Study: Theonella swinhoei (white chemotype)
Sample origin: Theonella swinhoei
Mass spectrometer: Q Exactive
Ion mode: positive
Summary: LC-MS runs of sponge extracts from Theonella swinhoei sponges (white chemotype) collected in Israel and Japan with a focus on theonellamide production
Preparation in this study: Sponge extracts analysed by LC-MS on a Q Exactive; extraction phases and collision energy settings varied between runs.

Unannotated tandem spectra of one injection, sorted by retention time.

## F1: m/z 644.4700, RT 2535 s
233.1746 <1000>  253.1408 <180>  283.2622 <142>
285.0094 <198>  291.2164 <247>  299.0618 <175>
307.2625 <216>  355.0690 <297>  359.0283 <287>
447.2924 <143>

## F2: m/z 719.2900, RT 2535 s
149.0234 <113>  157.1223 <345>  159.1380 <103>
175.1329 <1000>  176.1362 <98>  227.2002 <78>
233.1746 <546>  291.2160 <119>  621.4163 <80>
679.4592 <77>

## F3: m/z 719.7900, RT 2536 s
149.0233 <122>  157.1223 <345>  159.1379 <88>
175.1328 <1000>  176.1363 <103>  233.1746 <518>
291.2160 <120>  359.0276 <79>  621.4172 <83>
679.4587 <72>

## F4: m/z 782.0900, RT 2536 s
167.0339 <1000>  175.1329 <646>  227.2007 <162>
233.1748 <272>  285.0096 <210>  299.0608 <221>
307.2627 <254>  355.0695 <224>  359.0280 <282>
679.4601 <151>

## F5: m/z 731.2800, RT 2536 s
157.1223 <338>  159.1378 <99>  175.1328 <1000>
176.1363 <83>  233.1745 <531>  234.1781 <73>
285.0100 <68>  291.2162 <125>  355.0695 <69>
621.4200 <65>

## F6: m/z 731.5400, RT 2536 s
157.1222 <332>  159.1380 <104>  175.1329 <1000>
176.1362 <87>  233.1744 <497>  291.2165 <124>
307.2625 <73>  563.3759 <82>  621.4172 <72>
679.4601 <82>

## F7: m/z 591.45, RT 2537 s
157.1223 <36>  171.1379 <787>  172.1412 <96>
175.1328 <93>  227.2004 <1000>  228.2038 <158>
229.2051 <13>  233.1743 <36>  285.0093 <24>
355.0693 <14>

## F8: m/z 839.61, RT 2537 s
175.1329 <98>  199.1693 <894>  200.1726 <123>
227.2005 <1000>  228.2038 <149>  233.1747 <43>
307.2643 <17>  359.0282 <43>  413.2666 <17>
449.3404 <32>

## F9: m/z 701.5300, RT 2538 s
149.0234 <387>  157.1224 <375>  175.1329 <1000>
227.2004 <203>  233.1746 <499>  261.2211 <210>
284.2944 <152>  310.3102 <585>  311.3151 <144>
359.0281 <144>

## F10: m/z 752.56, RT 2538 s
157.1223 <413>  159.1381 <86>  167.0339 <144>
175.1329 <1000>  227.2001 <86>  233.1745 <465>
291.2158 <99>  307.2624 <143>  355.0692 <101>
359.0271 <125>

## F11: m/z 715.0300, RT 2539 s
149.0233 <149>  157.1223 <359>  159.1378 <98>
175.1329 <1000>  176.1363 <124>  227.2005 <399>
233.1747 <538>  234.1770 <88>  291.2171 <118>
307.2627 <76>

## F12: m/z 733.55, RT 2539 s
157.1223 <356>  159.1380 <102>  175.1329 <1000>
176.1363 <105>  233.1746 <546>  291.2166 <143>
359.0277 <76>  505.3340 <72>  563.3770 <69>
679.4621 <84>

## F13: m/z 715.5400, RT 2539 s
149.0236 <134>  157.1223 <378>  159.1380 <98>
175.1329 <1000>  176.1360 <117>  227.2005 <451>
233.1745 <482>  291.2169 <121>  307.2623 <99>
359.0282 <120>

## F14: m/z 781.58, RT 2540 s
175.1330 <1000>  225.1852 <138>  227.2005 <136>
233.1743 <438>  285.0096 <241>  299.0621 <235>
307.2634 <271>  355.0694 <313>  356.0694 <131>
359.0270 <417>

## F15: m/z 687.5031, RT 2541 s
233.1746 <1000>  285.0097 <292>  291.2163 <267>
299.0616 <192>  307.2628 <249>  355.0694 <383>
359.0280 <464>  360.0292 <200>  416.1460 <476>
429.2348 <234>

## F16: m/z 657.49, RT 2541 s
195.0837 <303>  227.2005 <790>  233.1745 <1000>
291.2156 <237>  307.2633 <253>  355.0696 <278>
358.1951 <253>  359.0279 <318>  430.2173 <357>
462.1873 <233>

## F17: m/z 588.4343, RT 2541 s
227.2009 <125>  233.1745 <1000>  234.1786 <138>
251.1851 <109>  291.2149 <222>  309.2258 <124>
349.2591 <112>  355.0708 <118>  367.2666 <135>
563.3754 <78>

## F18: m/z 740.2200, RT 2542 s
157.1223 <368>  167.0339 <154>  171.1379 <100>
175.1328 <1000>  176.1362 <90>  227.2001 <112>
233.1746 <524>  291.2163 <120>  311.2940 <377>
737.5011 <104>

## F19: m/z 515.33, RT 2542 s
117.0912 <62>  291.0778 <111>  347.1403 <476>
348.1437 <103>  403.2029 <1000>  404.2063 <275>
405.2091 <39>  459.2655 <101>  498.3937 <129>
499.3970 <39>

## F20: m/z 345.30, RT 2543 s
57.0707 <1000>  71.0863 <919>  81.0705 <368>
83.0861 <387>  85.1018 <602>  89.0603 <812>
95.0860 <571>  97.1016 <307>  98.9846 <655>
109.1015 <288>

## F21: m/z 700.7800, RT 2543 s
149.0233 <470>  157.1223 <368>  175.1329 <1000>
227.2004 <320>  233.1746 <455>  261.2213 <156>
284.2944 <195>  310.3101 <673>  311.3148 <153>
359.0281 <186>

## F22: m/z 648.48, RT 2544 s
227.2003 <255>  233.1746 <1000>  283.2627 <863>
285.0092 <271>  291.2163 <253>  299.0614 <219>
307.2627 <306>  355.0697 <389>  359.0275 <417>
621.4169 <182>

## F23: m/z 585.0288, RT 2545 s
227.2004 <1000>  228.2038 <183>  233.1745 <466>
234.1777 <62>  251.1851 <56>  291.2166 <98>
309.2278 <60>  367.2685 <63>  368.3522 <140>
369.3552 <223>

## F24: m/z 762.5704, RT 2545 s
227.2005 <405>  233.1746 <1000>  261.2213 <190>
285.0092 <189>  291.2164 <309>  307.2630 <214>
355.0694 <280>  359.0278 <315>  621.4182 <192>
679.4617 <188>

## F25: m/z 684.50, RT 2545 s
149.0233 <522>  157.1222 <387>  175.1329 <1000>
199.1692 <584>  227.2005 <248>  233.1744 <529>
285.0093 <136>  353.3024 <355>  359.0276 <318>
520.2997 <136>

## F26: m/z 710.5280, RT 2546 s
199.1694 <407>  227.2005 <460>  233.1747 <1000>
255.2323 <187>  284.2945 <652>  285.0097 <196>
291.2164 <256>  307.2629 <413>  355.0696 <354>
359.0283 <375>

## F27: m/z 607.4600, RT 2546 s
133.0860 <42>  157.1223 <77>  171.1379 <764>
172.1411 <69>  175.1329 <214>  176.1362 <27>
227.2004 <1000>  228.2038 <117>  233.1745 <90>
255.2316 <26>

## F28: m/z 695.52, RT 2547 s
149.0233 <238>  157.1222 <395>  171.1379 <399>
175.1328 <1000>  227.2003 <608>  233.1744 <489>
283.2627 <170>  355.0696 <150>  359.0281 <168>
413.2655 <355>

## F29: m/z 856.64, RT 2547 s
199.1692 <920>  200.1726 <125>  227.2004 <1000>
228.2037 <161>  229.2064 <12>  233.1749 <16>
285.0089 <10>  355.0697 <13>  359.0283 <21>

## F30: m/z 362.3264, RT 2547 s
57.0707 <921>  69.0706 <270>  71.0863 <1000>
81.0705 <448>  83.0861 <433>  85.1017 <695>
95.0860 <741>  97.1016 <402>  109.1015 <450>
327.2889 <356>
